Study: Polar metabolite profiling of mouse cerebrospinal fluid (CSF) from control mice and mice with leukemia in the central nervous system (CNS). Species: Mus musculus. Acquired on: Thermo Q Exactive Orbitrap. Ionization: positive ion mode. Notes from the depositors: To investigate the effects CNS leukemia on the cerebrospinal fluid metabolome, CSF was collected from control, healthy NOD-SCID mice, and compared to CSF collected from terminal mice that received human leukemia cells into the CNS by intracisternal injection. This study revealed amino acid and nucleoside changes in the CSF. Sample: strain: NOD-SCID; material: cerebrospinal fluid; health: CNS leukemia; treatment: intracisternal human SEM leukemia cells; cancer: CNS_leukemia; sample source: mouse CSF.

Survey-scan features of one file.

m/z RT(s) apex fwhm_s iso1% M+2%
236.076 696 2.3e7 14 8 1
165.087 706 3.5e6 6 - -
132.077 706 3.2e6 13 - -
231.097 706 3.1e6 6 - -
364.098 707 6.5e6 11 12 -
247.044 709 2.5e6 13 9 -
310.112 710 6.9e6 14 13 -
74.096 712 3.7e7 21 - -
278.086 712 5.8e6 13 12 -
111.092 712 4.3e6 450 - -
139.123 712 4.3e6 598 - -
123.040 713 5.5e6 14 4 14
164.067 713 4.3e6 14 10 16
195.025 713 3.9e6 11 - -
366.066 713 3.3e6 18 11 -
307.076 713 2.7e6 13 10 -
189.159 717 1.9e7 14 9 -
74.096 720 3.4e7 11 - -
74.096 728 2.9e7 6 - -
101.071 728 1.1e7 48 5 -
115.123 742 4.0e6 203 - -
74.096 744 3.3e7 10 - -
250.055 746 2.6e6 15 8 -
364.086 747 2.7e6 15 16 -
118.086 754 5.0e6 27 - -
161.128 754 3.4e6 15 8 -
115.123 755 4.4e6 26 - -
115.123 778 4.0e6 19 - -
250.037 783 6.8e6 13 8 4
118.086 783 4.8e6 13 - -
130.086 788 1.3e7 8 - -
246.181 793 7.7e6 19 12 -
147.113 794 3.0e7 18 7 -
130.086 794 1.6e7 6 6 -
155.127 794 6.5e6 18 - -
137.103 794 2.9e6 16 - -
118.086 799 5.4e6 24 - -
115.123 802 4.7e6 19 - -
74.096 804 3.3e7 45 - -
115.123 815 4.6e6 8 - -
175.119 823 7.5e7 19 7 -
185.127 823 4.3e7 19 - -
74.096 823 3.6e7 16 - -
113.107 825 9.1e6 362 - -
74.096 831 3.1e7 10 - -
118.086 838 5.9e6 36 - -
74.096 840 3.4e7 8 - -
88.076 840 3.2e6 458 - -
74.096 846 3.3e7 11 - -
74.096 853 3.5e7 11 0 -
74.096 874 3.1e7 7 - -
74.096 877 3.1e7 20 - -
74.096 888 2.8e7 7 - -
74.096 892 3.1e7 31 - -
118.086 905 5.5e6 29 - -
115.123 906 3.9e6 16 - -
74.096 919 2.8e7 5 - -
115.123 919 4.0e6 13 - -
113.107 921 7.1e6 31 - -
118.086 934 5.4e6 10 - -
74.096 944 2.6e7 8 - -
74.096 953 2.4e7 8 - -
74.096 957 3.0e7 7 - -
176.103 960 2.6e6 29 6 -
74.096 968 3.1e7 33 4 -
113.107 968 7.8e6 76 - -
118.086 1007 6.2e6 72 - -
135.076 1009 3.2e6 24 - -
74.096 1014 2.6e7 15 - -
118.086 1014 5.1e6 10 - -
115.123 1014 3.7e6 8 - -
165.087 1015 2.8e7 23 5 1
234.076 1020 2.7e6 59 - -
128.948 1023 2.9e6 6 - -
128.948 1028 4.0e6 16 - -
570.845 1034 1.6e7 33 - -
614.809 1034 1.1e7 30 - -
698.791 1034 1.0e7 30 - -
811.800 1034 3.2e6 24 - -
928.756 1034 3.2e6 29 - -
833.783 1034 2.8e6 24 20 -
447.848 1034 2.5e6 33 - -
252.928 1036 1.0e7 44 - -
716.827 1036 8.4e6 33 - -
354.894 1036 5.0e6 38 - -
864.782 1036 3.3e6 25 - -
853.791 1036 2.9e6 22 23 -
340.881 1037 9.4e7 40 4 2
168.946 1037 6.8e7 44 1 -
318.899 1037 3.8e7 41 - -
402.881 1037 3.0e7 40 5 3
486.863 1037 1.7e7 33 - -
296.917 1037 1.4e7 44 5 3
654.827 1037 1.3e7 33 10 5
738.810 1037 8.5e6 30 13 6
822.792 1037 7.2e6 30 - -
800.810 1037 7.1e6 32 - -
760.791 1037 4.9e6 30 - -
128.949 1037 4.8e6 30 - -
212.935 1037 3.8e6 44 - -
698.764 1037 3.7e6 30 - -
769.809 1037 3.2e6 19 - -
780.800 1037 3.1e6 27 17 -
610.863 1037 3.0e6 35 9 -
727.819 1037 2.6e6 24 13 -
128.953 1039 5.8e8 46 1 1
424.863 1039 2.8e7 33 - -
208.938 1039 1.7e7 44 - -
508.845 1039 1.5e7 33 - -
464.881 1039 1.2e7 36 8 -
632.845 1039 9.9e6 33 10 4
791.792 1039 2.8e6 24 - -
676.809 1041 1.1e7 32 10 -
105.042 1041 3.3e6 32 - -
875.774 1041 2.7e6 24 - -
234.917 1042 1.7e8 44 2 1
274.909 1042 1.6e8 41 2 2
592.827 1042 1.2e7 33 9 4
636.791 1042 1.0e7 30 9 5
906.774 1042 6.0e6 29 14 -
884.792 1042 5.2e6 32 18 -
74.096 1042 4.2e6 10 - -
844.773 1042 4.1e6 29 - -
380.873 1044 6.5e7 35 - -
446.845 1044 4.6e7 33 - -
486.837 1044 2.8e7 33 - -
552.809 1044 2.7e7 30 - -
314.902 1044 1.3e7 40 - -
530.827 1044 1.3e7 30 - -
592.801 1044 1.1e7 32 7 -
658.772 1044 1.1e7 30 - -
420.866 1044 7.6e6 33 5 -
358.891 1044 6.2e6 36 - -
720.773 1044 5.9e6 30 - -
782.773 1044 5.8e6 30 13 5
804.756 1044 5.0e6 30 - -
764.736 1044 4.9e6 30 11 -
826.737 1044 3.7e6 30 13 -
742.755 1044 3.5e6 29 - -
548.864 1045 9.7e6 36 - -
380.899 1045 8.8e6 41 - -
526.882 1045 8.3e6 40 - -
122.081 1045 3.4e6 16 - -
694.845 1045 3.3e6 33 - -
128.958 1049 4.8e6 49 - -
128.949 1053 4.1e6 16 - -
122.081 1053 3.9e6 10 - -
568.783 1058 2.8e6 17 7 12
356.855 1060 8.8e6 22 4 6
396.847 1060 6.7e6 21 - -
502.812 1060 2.6e6 22 - -
462.819 1061 4.1e6 21 - -
334.873 1061 3.9e6 24 4 -
78.956 1061 2.8e6 11 - -
250.891 1063 1.9e7 24 2 7
290.883 1063 1.5e7 22 2 6
184.920 1063 7.2e6 24 - -
418.855 1063 2.9e6 19 - -
128.949 1063 2.7e6 10 - -
144.927 1068 4.9e7 26 1 7
74.096 1068 9.5e6 13 - -
160.901 1072 4.8e6 21 - -
74.096 1079 1.1e7 10 - -
250.050 1079 2.7e6 36 7 -
118.086 1084 4.4e6 16 - -
74.096 1085 1.2e7 21 - -
74.096 1094 1.1e7 11 - -
74.096 1102 1.1e7 10 - -
118.086 1102 4.6e6 18 - -
128.953 1108 1.0e7 21 - -
118.086 1115 4.8e6 26 - -
74.096 1131 1.2e7 25 - -
74.096 1140 9.7e6 8 - -
74.096 1151 1.1e7 21 - -
74.096 1195 1.0e7 10 - -
74.096 1212 1.0e7 7 - -
74.096 1217 1.1e7 11 - -
118.086 1217 5.0e6 89 - -
74.096 1248 1.0e7 8 - -
